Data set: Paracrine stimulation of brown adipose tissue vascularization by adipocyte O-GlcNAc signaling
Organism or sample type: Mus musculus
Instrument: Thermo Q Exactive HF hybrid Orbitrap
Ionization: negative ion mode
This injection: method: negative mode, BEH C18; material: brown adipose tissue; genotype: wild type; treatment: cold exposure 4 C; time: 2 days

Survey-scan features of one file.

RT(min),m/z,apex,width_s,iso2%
0.75,600.7796,2.3e5,5,-
0.75,168.9521,2.0e5,3,-
0.75,736.7563,2.0e5,4,-
0.75,532.7913,1.6e5,4,-
0.75,654.7920,1.4e5,4,-
0.75,804.7451,1.3e5,4,-
0.75,788.7711,1.2e5,4,-
0.75,170.9478,1.1e5,3,-
0.75,450.8286,1.1e5,5,-
0.75,393.0404,1.0e5,6,-
0.75,772.7974,1.0e5,4,-
0.75,752.7323,9.5e4,4,-
0.75,738.7547,9.3e4,3,-
0.75,367.9799,9.2e4,4,-
0.75,602.7775,8.9e4,5,-
0.75,299.9923,8.6e4,5,-
0.75,856.7593,7.1e4,3,-
0.75,820.7189,6.9e4,4,-
0.75,331.0813,6.8e4,9,-
0.75,409.0144,6.7e4,6,-
0.75,872.7333,6.6e4,3,-
0.75,377.0666,6.1e4,5,-
0.75,888.7055,6.1e4,3,-
0.75,822.7169,5.4e4,2,-
0.75,806.7431,5.2e4,3,-
0.75,461.0276,4.2e4,5,-
0.75,464.9693,3.8e4,3,-
0.75,70.2283,3.4e4,3,-
0.75,419.9935,2.7e4,3,-
0.76,380.8435,1.6e5,5,-
0.76,298.8801,1.2e5,5,-
0.76,381.0083,1.0e5,5,-
0.76,684.7436,8.9e4,4,-
0.76,352.0060,7.4e4,4,-
0.76,236.9393,6.2e4,7,-
0.76,214.9190,6.1e4,5,-
0.76,180.9683,6.0e4,2,-
0.76,320.9007,5.7e4,6,-
0.76,470.8942,5.6e4,5,-
0.76,706.8077,4.6e4,3,-
0.76,836.6938,4.3e4,3,-
0.76,686.7415,4.1e4,3,-
0.76,544.9883,3.7e4,4,-
0.76,327.9928,2.9e4,2,-
0.77,309.0791,1.2e5,8,-
0.77,286.0905,7.8e4,4,-
0.77,616.7548,4.5e4,5,-
0.77,404.8621,4.1e4,5,-
0.77,302.0646,3.9e4,4,-
0.77,252.9131,3.8e4,5,-
0.77,754.7305,3.8e4,3,-
0.77,388.8884,3.8e4,5,-
0.77,622.7838,2.8e4,2,-
0.77,198.9512,2.4e4,2,-
0.78,257.0655,2.4e5,10,10
0.78,304.9266,5.2e4,6,-
0.78,477.0011,4.4e4,5,-
0.78,242.9432,3.5e4,6,-
0.78,288.9527,3.3e4,4,-
0.78,336.8747,2.4e4,5,-
0.79,234.0032,1.7e4,2,-
0.80,194.1034,2.9e5,12,-
0.80,174.1078,1.4e5,14,-
0.80,129.0190,2.6e4,3,-
0.81,156.0779,6.2e4,14,-
0.82,174.9561,2.6e5,7,-
0.83,112.9045,8.8e4,3,-
0.84,262.0903,2.7e4,9,-
0.84,346.0729,1.5e4,5,-
0.84,293.0486,1.4e4,7,-
0.85,333.1641,1.6e4,5,-
0.85,190.0319,1.5e4,8,-
0.86,227.1036,8.3e4,7,-
0.86,267.0958,1.6e4,5,-
0.87,245.1140,1.5e5,7,-
0.87,129.9758,1.9e4,7,-
0.87,259.1296,1.7e4,7,-
0.89,122.0248,1.2e5,24,-
0.89,365.1362,4.2e4,4,-
0.89,129.0195,4.0e4,24,-
0.89,205.0352,2.8e4,5,-
0.89,341.0998,2.5e4,7,-
0.89,253.0303,2.5e4,3,-
0.89,274.1769,2.4e4,7,-
0.89,185.0431,2.4e4,3,-
0.89,108.0204,2.3e4,3,-
0.89,239.1148,2.3e4,8,-
0.89,201.0381,2.1e4,3,-
0.89,306.1167,2.0e4,5,-
0.89,189.0404,1.4e4,7,-
0.89,282.0528,1.3e4,3,-
0.90,189.0576,9.8e4,5,-
0.90,260.0570,5.3e4,3,-
0.90,319.0767,3.0e4,3,-
0.90,328.1070,2.6e4,4,-
0.90,174.0020,1.6e4,4,-
0.90,197.9631,1.5e4,9,-
0.90,248.9951,1.4e4,3,-
0.90,279.0890,1.4e4,3,-
0.91,174.9561,3.2e5,14,-
